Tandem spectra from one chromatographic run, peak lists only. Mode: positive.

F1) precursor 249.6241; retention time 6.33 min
mz,intensity
60.0456,4
62.9283,13
64.9267,6
67.0539,9
69.0696,11
70.0646,6
71.0481,6
71.0852,13
73.0283,7
77.0378,9
79.0533,5
81.0690,8
83.0845,5
85.1007,6
87.0434,8
89.0592,100
90.0626,4
91.0536,8
95.0848,7
107.0842,5
109.0998,5
133.0851,15

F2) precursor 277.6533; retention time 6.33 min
mz,intensity
60.0446,5
62.9282,15
64.9265,6
67.0536,9
69.0694,10
70.0648,6
71.0485,5
71.0846,16
73.0276,6
77.0378,10
79.0536,5
81.0690,8
83.0851,6
85.1006,6
87.0433,11
89.0591,100
91.0539,9
93.0689,4
95.0853,9
109.1000,6
123.0792,4
133.0853,13

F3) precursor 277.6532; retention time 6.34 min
mz,intensity
60.0442,5
62.9285,15
64.9265,9
67.0537,10
69.0693,11
70.0646,8
71.0487,6
71.0850,14
73.0275,5
73.0645,5
77.0381,9
79.0532,5
81.0687,12
83.0845,5
85.1002,6
87.0429,10
89.0594,100
91.0533,7
95.0846,9
109.1008,5
133.0850,12
184.0724,5

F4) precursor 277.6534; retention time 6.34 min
mz,intensity
62.9285,17
64.9268,10
67.0540,13
69.0692,10
70.0655,7
71.0485,6
71.0850,17
73.0283,8
73.0642,6
77.0377,10
79.0544,5
81.0698,9
83.0847,8
85.1006,7
87.0436,9
89.0592,100
91.0534,12
93.0695,6
95.0845,11
105.0685,5
121.0997,5
133.0856,14

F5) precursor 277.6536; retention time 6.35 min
mz,intensity
62.9284,20
64.9265,8
67.0538,10
69.0694,13
70.0645,8
71.0486,8
71.0851,18
73.0277,7
77.0382,12
79.0532,9
81.0692,10
83.0846,7
85.1006,7
87.0431,11
88.0748,5
89.0593,100
91.0535,8
93.0692,7
95.0851,9
107.0842,6
109.1004,9
133.0856,13

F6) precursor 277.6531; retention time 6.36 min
mz,intensity
60.0438,6
62.9285,21
64.9264,9
67.0537,12
69.0688,13
70.0648,9
71.0480,9
71.0851,17
73.0276,8
77.0382,12
79.0536,8
81.0693,13
83.0850,8
85.1006,7
87.0435,12
89.0591,100
90.0630,6
91.0538,10
93.0693,7
95.0847,12
109.1001,9
133.0854,16

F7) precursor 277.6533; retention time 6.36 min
mz,intensity
60.0444,8
62.9285,23
64.9270,10
65.0384,6
67.0537,13
69.0696,18
70.0648,12
71.0482,7
71.0852,20
73.0277,7
77.0378,13
79.0537,10
81.0692,14
83.0847,9
85.1006,8
87.0437,14
89.0591,100
91.0536,11
93.0690,8
95.0843,11
109.1005,10
133.0850,13

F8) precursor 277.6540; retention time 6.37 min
mz,intensity
60.0442,7
62.9284,18
64.9265,10
67.0539,17
69.0694,16
70.0655,8
71.0486,9
71.0847,18
73.0281,8
77.0374,12
79.0538,10
81.0688,17
83.0844,10
85.1003,9
87.0431,12
89.0592,100
91.0535,10
93.0692,10
95.0844,14
109.1005,9
133.0850,15
184.0722,7

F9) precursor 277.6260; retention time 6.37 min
mz,intensity
62.9223,26
64.9202,9
65.0316,7
67.0474,20
69.0629,17
70.0579,10
71.0416,10
71.0782,23
73.0213,11
77.0306,14
79.0459,13
81.0611,16
83.0767,10
85.0923,11
87.0351,12
89.0506,100
91.0447,11
93.0599,9
95.0759,15
97.0545,7
109.0894,11
133.0721,16

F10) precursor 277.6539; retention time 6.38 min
mz,intensity
62.9284,25
64.9267,10
67.0535,17
69.0698,17
70.0652,13
71.0484,13
71.0852,18
73.0279,10
77.0378,18
79.0535,9
81.0699,19
83.0842,11
85.1006,10
87.0436,13
89.0593,100
91.0537,10
93.0689,10
95.0845,16
105.0679,7
107.0838,7
109.0994,8
133.0861,14

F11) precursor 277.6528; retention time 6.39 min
mz,intensity
60.0443,8
62.9286,26
64.9266,14
67.0535,19
69.0694,23
70.0652,9
71.0487,12
71.0849,23
73.0273,13
77.0381,15
79.0537,10
81.0695,19
83.0850,14
85.1006,10
87.0429,16
89.0591,100
91.0541,16
93.0694,11
95.0850,17
105.0695,8
109.1004,7
133.0855,19

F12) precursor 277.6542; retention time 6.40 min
mz,intensity
62.9286,33
64.9266,16
67.0534,22
69.0694,20
70.0645,17
71.0486,10
71.0849,33
73.0280,16
77.0378,20
79.0532,10
81.0694,19
83.0848,14
85.1004,11
87.0437,16
89.0592,100
91.0538,22
93.0688,10
95.0846,16
97.1003,9
109.0995,13
121.1001,11
133.0856,18

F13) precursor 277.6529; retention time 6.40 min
mz,intensity
60.0437,10
62.9284,25
64.9266,12
67.0536,22
69.0696,24
70.0649,15
71.0490,11
71.0849,22
73.0271,15
77.0378,17
79.0533,13
81.0692,16
83.0847,11
85.1004,14
87.0433,17
88.0749,9
89.0593,100
91.0534,23
93.0694,12
95.0849,16
109.1002,13
133.0847,17

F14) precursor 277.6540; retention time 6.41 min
mz,intensity
60.0450,10
62.9286,28
64.9266,13
67.0536,24
69.0693,18
70.0644,13
71.0486,13
71.0849,26
73.0276,16
77.0380,16
79.0531,12
81.0693,20
83.0847,15
85.1013,9
87.0434,16
88.0746,8
89.0591,100
91.0540,25
93.0691,8
95.0851,15
109.0999,11
133.0846,14

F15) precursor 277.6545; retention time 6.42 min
mz,intensity
62.9285,39
64.9265,13
67.0537,20
69.0695,21
70.0652,15
71.0480,15
71.0851,27
73.0276,13
77.0380,18
79.0539,14
81.0696,19
83.0853,13
85.1005,13
87.0437,19
89.0592,100
91.0537,31
93.0692,11
95.0846,15
107.0842,9
109.1013,11
119.0839,9
133.0854,20

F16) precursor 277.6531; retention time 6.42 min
mz,intensity
60.0435,10
62.9285,38
64.9265,16
67.0536,18
69.0695,25
70.0645,15
71.0490,14
71.0851,28
73.0277,14
77.0377,13
79.0530,11
81.0688,20
83.0849,19
85.1005,13
87.0434,17
88.0749,11
89.0591,100
91.0538,22
93.0689,10
95.0844,20
123.0803,10
133.0849,24

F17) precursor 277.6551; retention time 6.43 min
mz,intensity
62.9286,27
64.9266,12
67.0539,21
69.0695,25
70.0648,19
71.0488,9
71.0849,31
73.0280,15
77.0381,16
79.0541,11
81.0691,19
83.0849,12
85.1003,15
87.0431,17
88.0754,8
89.0591,100
91.0539,23
93.0692,12
95.0846,21
107.0847,8
109.1002,13
133.0853,17

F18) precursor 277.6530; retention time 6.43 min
mz,intensity
60.0438,10
62.9286,29
64.9264,14
67.0539,16
69.0694,23
70.0643,13
71.0487,11
71.0852,27
73.0276,11
77.0380,20
79.0536,14
81.0692,21
83.0850,14
85.1006,11
87.0437,15
89.0589,100
91.0534,19
93.0692,12
95.0849,22
107.0844,11
109.1000,13
133.0855,20

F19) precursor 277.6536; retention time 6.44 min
mz,intensity
60.0446,11
62.9284,34
64.9267,18
67.0537,22
69.0693,20
70.0650,16
71.0487,13
71.0854,35
73.0278,16
77.0380,17
79.0534,12
81.0693,25
83.0852,13
85.0999,14
87.0432,14
89.0591,100
91.0532,22
93.0690,11
95.0850,22
97.1011,10
109.0999,13
133.0853,18

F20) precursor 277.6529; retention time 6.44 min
mz,intensity
60.0444,10
62.9282,29
64.9266,13
67.0536,21
69.0693,28
70.0650,15
71.0490,16
71.0851,33
73.0278,17
73.0641,10
77.0381,15
79.0538,14
81.0691,24
83.0850,17
85.1005,17
87.0438,18
89.0591,100
91.0539,22
93.0692,12
95.0850,18
109.0995,17
133.0859,19

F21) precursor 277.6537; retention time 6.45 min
mz,intensity
60.0807,9
62.9283,29
64.9263,14
67.0538,20
69.0693,23
70.0648,15
71.0483,13
71.0850,24
73.0280,15
77.0385,17
79.0538,16
81.0690,20
83.0850,16
85.1003,15
87.0438,14
89.0590,100
91.0539,14
93.0688,12
95.0852,20
97.1008,10
109.0996,14
133.0856,13

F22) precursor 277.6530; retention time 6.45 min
mz,intensity
60.0438,13
62.9285,33
64.9267,13
67.0535,21
69.0695,28
70.0648,18
71.0489,14
71.0847,27
73.0278,21
77.0375,18
79.0538,11
81.0695,20
83.0847,16
85.1004,17
87.0430,17
88.0742,9
89.0591,100
91.0531,17
95.0845,20
105.0686,8
109.1003,12
133.0854,19

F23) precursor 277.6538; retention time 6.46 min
mz,intensity
62.9286,31
64.9268,13
67.0533,21
69.0693,22
70.0654,16
71.0490,13
71.0852,29
73.0279,15
77.0379,18
79.0539,16
81.0693,22
83.0848,14
85.1000,12
87.0434,18
88.0749,9
89.0592,100
91.0535,18
93.0694,9
95.0848,23
107.0849,11
109.1002,15
133.0857,18

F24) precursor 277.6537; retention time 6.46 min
mz,intensity
62.9286,32
64.9266,14
67.0534,23
69.0696,23
70.0652,15
71.0487,12
71.0850,38
73.0277,18
77.0383,17
79.0533,15
81.0692,20
83.0851,14
85.1006,14
87.0433,17
88.0749,12
89.0591,100
91.0535,15
93.0688,10
95.0845,22
107.0847,10
109.0999,12
133.0847,17

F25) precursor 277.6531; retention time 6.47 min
mz,intensity
60.0439,12
62.9283,31
64.9262,15
67.0538,22
69.0693,25
70.0649,18
71.0488,14
71.0850,39
73.0280,18
77.0380,14
79.0540,12
81.0692,27
83.0848,16
85.1008,18
87.0431,14
89.0592,100
91.0538,15
95.0851,20
107.0842,14
109.1001,14
121.0996,10
133.0856,17

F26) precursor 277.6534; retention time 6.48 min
mz,intensity
62.9286,34
64.9270,16
67.0534,30
69.0694,29
70.0644,19
71.0486,17
71.0852,45
73.0279,21
77.0379,17
79.0530,13
81.0689,25
83.0850,15
85.1007,21
87.0435,19
89.0591,100
91.0531,14
93.0693,11
95.0847,30
97.1002,11
109.0998,13
121.1001,9
133.0850,17

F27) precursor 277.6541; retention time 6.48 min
mz,intensity
62.9286,33
64.9269,16
67.0535,24
69.0695,34
70.0652,19
71.0489,15
71.0846,51
73.0277,20
77.0379,21
79.0533,13
81.0693,29
83.0850,21
85.1008,23
87.0434,18
88.0751,10
89.0593,100
91.0539,22
93.0689,11
95.0848,30
105.0683,10
109.1006,13
133.0855,17

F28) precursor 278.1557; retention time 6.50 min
mz,intensity
62.9285,42
64.9267,16
67.0533,30
69.0691,40
70.0647,20
71.0485,18
71.0851,61
73.0278,23
77.0382,28
79.0537,17
81.0692,27
83.0852,23
85.1001,24
87.0434,20
89.0591,100
91.0537,16
93.0689,14
95.0852,30
97.0999,12
107.0844,14
109.1004,17
133.0859,17

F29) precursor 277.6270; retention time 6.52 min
mz,intensity
62.9222,34
64.9199,15
67.0472,30
69.0626,28
70.0576,19
71.0420,13
71.0780,40
73.0202,25
77.0302,20
79.0461,13
81.0611,28
83.0765,15
85.0919,18
87.0349,17
89.0501,100
91.0449,17
93.0595,13
95.0757,22
107.0738,10
109.0898,20
123.0674,12
133.0719,23

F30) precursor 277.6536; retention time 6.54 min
mz,intensity
62.9286,30
64.9268,16
67.0536,21
69.0690,24
70.0649,17
71.0479,20
71.0851,31
73.0279,18
77.0379,13
79.0539,13
81.0692,25
83.0850,15
85.1004,16
87.0432,17
89.0592,100
91.0534,14
93.0690,11
95.0849,24
97.0996,12
107.0847,11
109.1007,14
133.0854,21

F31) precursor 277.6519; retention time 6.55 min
mz,intensity
60.0438,13
60.0803,12
62.9286,35
64.9267,14
67.0535,28
69.0689,27
70.0651,17
71.0482,17
71.0849,34
73.0281,25
77.0378,19
79.0537,12
81.0691,22
83.0848,16
85.1008,12
87.0437,17
89.0592,100
91.0538,15
95.0849,20
97.1006,10
109.1003,13
133.0852,24

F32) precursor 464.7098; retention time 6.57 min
mz,intensity
60.0804,22
62.9282,26
64.9266,19
67.0535,26
69.0694,26
70.0651,18
71.0483,20
71.0848,27
73.0277,21
77.0383,18
79.0539,17
81.0693,22
83.0849,16
85.1002,15
87.0436,19
89.0591,100
91.0536,19
93.0686,12
95.0846,20
133.0858,24
197.0800,14
283.2619,14

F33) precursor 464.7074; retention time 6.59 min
mz,intensity
60.0804,26
62.9285,25
64.9267,13
67.0535,22
69.0694,28
70.0651,13
71.0484,20
71.0851,26
73.0280,19
77.0377,18
79.0536,12
81.0693,20
83.0850,16
85.1005,13
87.0430,19
89.0592,100
91.0534,16
93.0689,12
95.0846,21
109.0999,14
133.0857,25
197.0800,14

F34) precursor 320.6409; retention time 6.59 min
mz,intensity
60.0803,28
62.9285,24
64.9270,14
67.0536,26
69.0694,28
70.0648,13
71.0488,20
71.0852,29
73.0276,22
77.0379,15
81.0692,20
83.0849,14
85.1009,11
87.0434,20
89.0591,100
91.0538,15
93.0694,11
95.0846,20
109.1006,13
133.0856,22
197.0793,17
283.2621,12

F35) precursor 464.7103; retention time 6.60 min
mz,intensity
60.0802,21
62.9286,25
64.9266,11
67.0533,20
69.0689,25
70.0647,15
71.0490,17
71.0849,27
73.0279,14
77.0382,13
81.0691,16
83.0847,14
85.1003,12
87.0435,14
89.0592,100
91.0537,14
93.0693,11
95.0848,19
109.0999,14
133.0855,22
197.0805,19
283.2615,11

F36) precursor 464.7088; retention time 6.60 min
mz,intensity
60.0803,19
62.9284,27
64.9266,13
67.0537,22
69.0691,26
70.0646,10
71.0487,18
71.0849,29
73.0280,25
77.0383,16
79.0537,13
81.0692,20
83.0846,19
85.1007,14
87.0436,18
89.0593,100
91.0536,16
95.0847,20
109.1003,13
133.0854,25
197.0793,15
283.2626,11

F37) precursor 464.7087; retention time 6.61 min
mz,intensity
60.0804,16
62.9283,25
64.9269,11
67.0535,21
69.0693,22
70.0652,11
71.0485,14
71.0851,27
73.0280,22
77.0380,12
79.0537,12
81.0696,20
83.0846,12
85.1006,12
87.0433,15
89.0592,100
91.0535,12
95.0849,20
109.1004,12
133.0858,20
197.0796,14
283.2615,10

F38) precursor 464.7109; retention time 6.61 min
mz,intensity
60.0805,12
62.9284,21
64.9265,11
67.0534,17
69.0696,20
70.0652,9
71.0484,15
71.0849,26
73.0279,18
73.0644,8
77.0381,9
79.0535,11
81.0692,18
83.0848,11
85.1005,13
87.0435,14
89.0593,100
91.0533,9
95.0852,16
109.1005,10
133.0851,19
197.0795,13

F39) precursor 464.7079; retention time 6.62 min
mz,intensity
60.0806,9
62.9286,24
67.0534,16
69.0694,17
70.0655,11
71.0485,13
71.0849,27
73.0283,12
73.0640,11
77.0380,9
79.0532,9
81.0691,17
83.0847,12
85.1007,12
87.0439,10
89.0591,100
91.0534,9
95.0848,15
109.1003,10
133.0853,21
197.0799,12
283.2626,8

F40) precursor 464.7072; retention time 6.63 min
mz,intensity
60.0804,10
62.9285,20
67.0535,15
69.0693,15
70.0646,10
71.0484,13
71.0850,23
73.0275,13
73.0637,8
77.0379,10
79.0536,8
81.0694,14
83.0850,13
85.1004,12
87.0434,14
89.0592,100
91.0540,9
95.0849,17
109.1000,11
133.0854,22
197.0796,11
283.2627,10

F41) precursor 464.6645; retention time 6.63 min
mz,intensity
62.9222,21
64.9204,9
67.0472,16
69.0628,18
70.0575,9
71.0421,11
71.0781,21
73.0207,12
73.0572,8
77.0310,8
79.0461,8
81.0612,14
83.0769,11
85.0923,12
87.0352,14
89.0507,100
91.0451,10
93.0597,8
95.0755,14
109.0899,8
133.0723,20
283.2343,9

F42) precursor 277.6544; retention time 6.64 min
mz,intensity
60.0803,9
62.9284,19
64.9264,11
67.0538,14
69.0694,17
70.0653,11
71.0486,15
71.0853,23
73.0280,13
77.0379,11
79.0536,8
81.0691,14
83.0848,10
85.1005,10
87.0435,15
89.0593,100
91.0540,8
93.0687,7
95.0850,13
109.1003,9
133.0855,19
197.0798,8

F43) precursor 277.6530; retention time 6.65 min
mz,intensity
60.0444,8
60.0804,8
62.9281,21
64.9270,7
67.0537,16
69.0691,14
70.0650,11
71.0488,12
71.0850,24
73.0280,14
77.0383,11
79.0538,10
81.0691,16
83.0847,10
85.1008,10
87.0439,14
89.0590,100
91.0539,10
95.0850,15
109.0995,11
133.0849,19
197.0798,8

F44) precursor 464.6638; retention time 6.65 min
mz,intensity
60.0744,10
62.9222,20
67.0474,13
69.0627,14
70.0579,9
71.0417,9
71.0782,23
73.0205,12
77.0297,8
79.0461,9
81.0618,17
83.0766,10
85.0924,9
87.0350,12
89.0506,100
91.0443,7
93.0593,9
95.0753,14
109.0898,9
133.0722,22
197.0600,8
283.2341,9

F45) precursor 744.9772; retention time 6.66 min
mz,intensity
62.9286,18
64.9262,7
67.0535,14
69.0694,13
70.0646,7
71.0485,8
71.0850,15
73.0278,12
77.0382,9
79.0535,7
81.0691,11
83.0846,10
85.1005,8
87.0437,11
89.0591,100
91.0530,7
95.0846,13
107.0843,7
109.0996,8
133.0854,16
197.0807,6
283.2617,9

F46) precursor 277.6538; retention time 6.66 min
mz,intensity
60.0445,5
60.0804,6
62.9286,16
64.9267,6
67.0538,12
69.0694,15
70.0650,7
71.0484,9
71.0851,18
73.0279,15
77.0380,7
81.0694,13
83.0847,10
85.1007,9
87.0433,15
89.0593,100
91.0535,8
95.0851,10
97.1002,5
109.1005,8
133.0851,16
197.0791,6

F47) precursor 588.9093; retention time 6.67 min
mz,intensity
62.9285,16
64.9268,7
67.0535,13
69.0694,16
70.0649,7
71.0486,8
71.0851,22
73.0279,16
73.0640,6
77.0378,8
81.0690,16
83.0849,9
85.1003,8
87.0435,11
89.0591,100
91.0535,9
93.0691,7
95.0848,14
107.0845,6
109.1005,9
133.0852,18
283.2623,12

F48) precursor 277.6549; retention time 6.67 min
mz,intensity
60.0801,6
62.9285,16
64.9262,6
67.0536,14
69.0695,12
70.0650,8
71.0490,9
71.0850,20
73.0280,15
73.0641,5
77.0385,7
79.0537,5
81.0693,14
83.0853,8
85.1007,8
87.0437,11
89.0594,100
91.0539,9
93.0688,6
95.0850,14
109.0999,8
133.0849,20

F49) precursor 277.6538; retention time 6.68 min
mz,intensity
60.0808,6
62.9284,18
64.9266,7
67.0533,13
69.0694,15
70.0649,6
71.0485,9
71.0852,17
73.0281,10
77.0382,7
79.0538,6
81.0691,13
83.0851,9
85.1005,6
87.0435,11
89.0593,100
91.0529,5
93.0692,7
95.0847,11
107.0845,6
109.0997,9
133.0852,17

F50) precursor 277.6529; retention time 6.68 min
mz,intensity
60.0443,5
62.9286,19
64.9264,6
67.0537,10
69.0689,13
70.0650,9
71.0489,9
71.0853,21
73.0280,10
77.0384,8
79.0536,7
81.0694,11
83.0851,10
85.1006,9
87.0437,9
89.0595,100
91.0537,9
93.0691,5
95.0850,12
107.0850,6
109.0999,8
133.0852,16

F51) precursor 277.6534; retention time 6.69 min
mz,intensity
60.0805,5
62.9284,17
64.9261,6
67.0537,15
69.0690,15
70.0647,8
71.0485,9
71.0851,19
73.0279,11
77.0382,5
79.0540,8
81.0692,12
83.0847,10
85.1005,10
87.0430,11
89.0593,100
91.0538,9
93.0691,6
95.0844,12
97.1004,6
109.0998,7
133.0853,16

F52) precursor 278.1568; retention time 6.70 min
mz,intensity
62.9284,18
64.9263,8
67.0536,14
69.0695,14
70.0655,8
71.0487,7
71.0850,19
73.0279,10
73.0641,6
77.0379,8
81.0692,17
83.0850,10
85.1007,9
87.0435,11
88.0747,6
89.0592,100
91.0536,10
93.0690,6
95.0846,14
107.0850,6
109.1004,8
133.0851,16

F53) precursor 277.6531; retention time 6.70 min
mz,intensity
62.9286,17
64.9270,7
67.0535,17
69.0692,14
70.0645,8
71.0489,7
71.0851,18
73.0281,11
77.0379,9
79.0536,7
81.0691,11
83.0852,8
85.1003,9
87.0434,10
89.0592,100
90.0622,6
91.0539,8
93.0688,6
95.0845,11
107.0842,6
109.1003,8
133.0852,16

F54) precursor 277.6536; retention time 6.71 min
mz,intensity
60.0442,5
60.0804,6
62.9284,16
64.9265,8
67.0539,12
69.0692,14
70.0654,9
71.0485,8
71.0852,17
73.0282,10
77.0382,9
79.0536,8
81.0689,13
83.0852,10
85.1009,10
87.0434,11
89.0593,100
91.0538,8
95.0847,15
107.0847,6
109.0999,8
133.0856,14

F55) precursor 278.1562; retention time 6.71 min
mz,intensity
60.0447,6
62.9282,18
64.9273,7
67.0538,17
69.0694,17
70.0653,7
71.0484,8
71.0851,21
73.0277,10
77.0379,9
79.0533,7
81.0689,16
83.0850,11
85.1002,6
87.0436,11
89.0594,100
91.0538,9
93.0693,7
95.0850,15
97.1003,7
109.1006,9
133.0855,18

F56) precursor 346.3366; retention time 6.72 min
mz,intensity
60.0802,7
62.9284,16
64.9265,8
67.0536,17
69.0699,18
70.0653,7
71.0486,9
71.0851,21
73.0275,10
77.0382,9
79.0536,9
81.0689,19
83.0853,10
85.1008,7
87.0437,8
89.0592,100
91.0532,10
93.0684,6
95.0846,15
109.1001,10
133.0858,16
283.2617,12

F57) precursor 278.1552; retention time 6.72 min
mz,intensity
62.9285,17
64.9264,8
67.0539,16
69.0697,17
70.0650,9
71.0488,8
71.0853,20
73.0272,8
77.0379,10
79.0538,9
81.0693,16
83.0852,10
85.1002,10
87.0438,13
89.0592,100
91.0538,11
93.0695,6
95.0846,15
97.0997,9
107.0845,8
109.1003,10
133.0857,17

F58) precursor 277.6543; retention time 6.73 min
mz,intensity
60.0803,7
62.9284,18
67.0537,16
69.0692,19
70.0649,11
71.0488,9
71.0851,24
73.0277,9
77.0382,10
79.0535,9
81.0691,16
83.0846,12
85.1001,9
87.0434,12
88.0756,7
89.0594,100
91.0538,10
93.0688,7
95.0851,14
109.1006,10
121.1006,6
133.0855,15

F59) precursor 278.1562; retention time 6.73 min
mz,intensity
60.0442,8
62.9286,20
64.9268,9
67.0535,18
69.0689,16
70.0650,11
71.0487,9
71.0850,21
73.0282,10
77.0378,10
79.0536,8
81.0691,16
83.0847,13
85.1007,11
87.0432,12
89.0591,100
91.0540,10
93.0688,8
95.0848,14
97.1003,8
109.0999,10
133.0849,17

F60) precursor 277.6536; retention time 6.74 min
mz,intensity
60.0435,8
62.9284,24
64.9264,11
67.0538,19
69.0695,21
70.0643,10
71.0486,13
71.0849,27
73.0282,11
77.0383,10
79.0537,10
81.0691,20
83.0850,13
85.1011,12
87.0433,9
89.0594,100
91.0540,13
95.0849,19
97.1005,8
105.0692,8
109.1005,13
133.0855,17

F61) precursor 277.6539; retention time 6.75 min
mz,intensity
60.0438,9
62.9284,19
64.9265,9
67.0539,18
69.0691,19
70.0650,10
71.0488,9
71.0853,28
73.0279,11
77.0378,12
79.0534,10
81.0693,16
83.0847,14
85.1005,10
87.0434,12
89.0592,100
91.0537,12
93.0692,8
95.0850,20
97.1003,8
109.1005,11
133.0858,14

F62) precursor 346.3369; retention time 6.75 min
mz,intensity
62.9286,23
64.9266,9
67.0540,17
69.0695,19
70.0657,11
71.0485,9
71.0851,27
73.0279,11
77.0379,13
79.0535,9
81.0693,20
83.0848,15
85.1003,11
87.0430,16
89.0591,100
91.0537,14
93.0692,9
95.0845,18
107.0844,7
109.0999,13
133.0857,17
283.2614,21

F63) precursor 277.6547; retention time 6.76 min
mz,intensity
60.0442,7
62.9285,22
64.9269,10
67.0536,16
69.0693,16
70.0648,11
71.0485,10
71.0849,27
73.0278,10
77.0378,13
79.0535,9
81.0692,17
83.0848,14
85.1004,12
87.0433,13
89.0592,100
91.0538,10
93.0695,10
95.0849,17
107.0843,8
109.0998,12
133.0853,16

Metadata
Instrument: 6540 Q-TOF LC/MS
Preparation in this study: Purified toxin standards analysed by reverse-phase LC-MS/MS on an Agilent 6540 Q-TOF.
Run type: standard
Material: azaspiracid AZA-10
Dataset: MetaboLights MTBLS599 - GNPS Marine toxins spectral database for dereplication purpose
